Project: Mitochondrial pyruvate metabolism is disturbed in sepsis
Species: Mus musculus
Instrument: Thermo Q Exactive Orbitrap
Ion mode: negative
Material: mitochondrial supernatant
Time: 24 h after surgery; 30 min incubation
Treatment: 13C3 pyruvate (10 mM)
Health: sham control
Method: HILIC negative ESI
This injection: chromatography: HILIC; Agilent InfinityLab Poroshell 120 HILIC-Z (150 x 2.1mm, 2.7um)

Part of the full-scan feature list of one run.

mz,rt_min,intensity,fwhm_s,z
158.939,35.33,4.8e6,16,-
249.977,35.33,3.2e6,14,-
207.967,35.33,1.7e6,29,1
392.963,35.33,9.0e5,44,-
390.963,35.33,4.7e5,25,-
231.978,35.34,9.0e5,32,1
230.979,35.35,7.6e5,29,-
218.959,35.37,5.6e5,25,-
393.961,35.40,1.3e6,51,-
268.941,35.40,4.1e5,33,-
99.009,35.48,7.4e5,14,-
113.024,35.73,1.5e6,2,-
130.944,35.81,7.2e6,4,-
116.928,35.81,6.1e6,29,-
113.024,35.81,1.8e6,7,-
100.934,35.82,4.2e6,29,-
130.944,35.85,6.4e6,7,-
130.944,35.95,6.4e6,2,-
116.928,35.96,6.5e6,10,-
116.921,35.96,1.8e6,56,-
130.944,36.02,6.4e6,5,-
101.024,36.02,1.9e6,32,-
113.024,36.02,1.7e6,54,-
100.934,36.03,4.3e6,32,-
116.928,36.07,6.6e6,5,-
116.928,36.17,7.2e6,5,-
116.928,36.21,6.9e6,5,-
116.929,36.38,6.6e6,4,-
87.045,36.39,4.7e6,23,-
116.928,36.40,7.6e6,5,-
130.944,36.41,6.2e6,4,-
116.928,36.42,7.6e6,5,-
100.934,36.42,3.8e6,23,-
130.944,36.45,5.6e6,2,-
236.971,36.47,9.7e6,23,-
158.939,36.47,3.6e6,44,-
161.045,36.47,2.4e6,18,-
116.928,36.49,8.3e6,5,-
130.944,36.53,5.6e6,6,-
116.928,36.63,8.2e6,10,-
130.944,36.63,5.9e6,2,-
158.939,36.63,3.1e6,6,-
101.024,36.64,1.8e6,23,-
161.045,36.68,2.2e6,6,-
235.978,36.73,8.6e5,2,-
271.939,36.75,1.9e6,73,-
116.928,36.77,9.3e6,9,-
158.939,36.77,3.7e6,9,-
156.012,36.77,2.0e6,26,-
177.968,36.77,1.8e6,88,-
87.045,36.78,3.9e6,3,-
113.024,36.78,1.6e6,3,-
130.944,36.83,5.6e6,5,-
